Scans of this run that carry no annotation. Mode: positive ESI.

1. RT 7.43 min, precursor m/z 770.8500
mass/charge  int
90.977  420
91.913  23
128.148  22
158.964  575
226.952  1000
294.938  67
362.927  156
430.916  96

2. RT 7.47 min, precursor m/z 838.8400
mass/charge  int
90.977  361
158.964  519
226.952  1000
362.927  261
430.914  169

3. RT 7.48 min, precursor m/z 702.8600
mass/charge  int
90.977  433
158.964  514
226.952  1000
227.201  35
294.939  62
362.927  171
430.915  23

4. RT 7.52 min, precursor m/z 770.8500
mass/charge  int
90.977  297
158.964  479
226.952  1000
294.938  33
362.927  219
427.143  22
430.912  131

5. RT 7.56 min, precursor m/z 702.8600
mass/charge  int
90.977  402
158.964  550
226.952  1000
227.199  20
294.939  64
362.927  203
430.914  55

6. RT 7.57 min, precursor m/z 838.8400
mass/charge  int
90.977  299
158.964  473
226.952  1000
294.939  24
362.926  230
430.914  159

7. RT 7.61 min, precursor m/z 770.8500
mass/charge  int
90.977  399
158.964  627
226.952  1000
294.939  23
362.927  198
430.916  75
621.469  23
635.469  21

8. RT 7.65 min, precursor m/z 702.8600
mass/charge  int
90.977  368
158.964  561
226.952  1000
227.201  23
294.939  44
362.926  160
430.914  61

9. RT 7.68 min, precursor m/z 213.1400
mass/charge  int
88.076  24
95.016  8
113.017  10
129.048  182
131.027  53
145.043  314
147.022  32
179.100  53
195.131  185
197.111  91
213.142  1000

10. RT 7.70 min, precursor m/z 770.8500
mass/charge  int
90.977  381
158.964  538
195.003  26
226.952  1000
294.939  40
362.927  215
430.914  99

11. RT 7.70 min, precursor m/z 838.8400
mass/charge  int
90.977  343
158.964  501
226.952  1000
294.939  37
362.927  203
430.914  156

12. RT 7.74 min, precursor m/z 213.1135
mass/charge  int
82.945  15
84.960  69
88.076  62
88.953  18
95.033  14
125.986  15
129.048  80
130.933  30
145.043  123
148.944  108
195.131  72
197.111  27
213.114  1000

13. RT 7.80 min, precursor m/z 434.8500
mass/charge  int
90.977  1000
110.983  31
220.935  824
288.921  415
293.871  38
332.836  40
364.431  30
367.127  35

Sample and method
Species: Pseudomonas sp. 1606
MS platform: Q Exactive
Study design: Interaction between Pseudomonas sp. 1606 and Bacillus velezensis FZB42 grown on solid KB medium. Monocultures, co-cultures with FZB42 and mutants, and interaction areas were sampled at 24 h and 48 h.
Preparation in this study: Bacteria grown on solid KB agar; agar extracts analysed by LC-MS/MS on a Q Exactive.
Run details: time: 48 h
Dataset: Pseud Bac interaction
Keywords: Bacterial interactions
MassIVE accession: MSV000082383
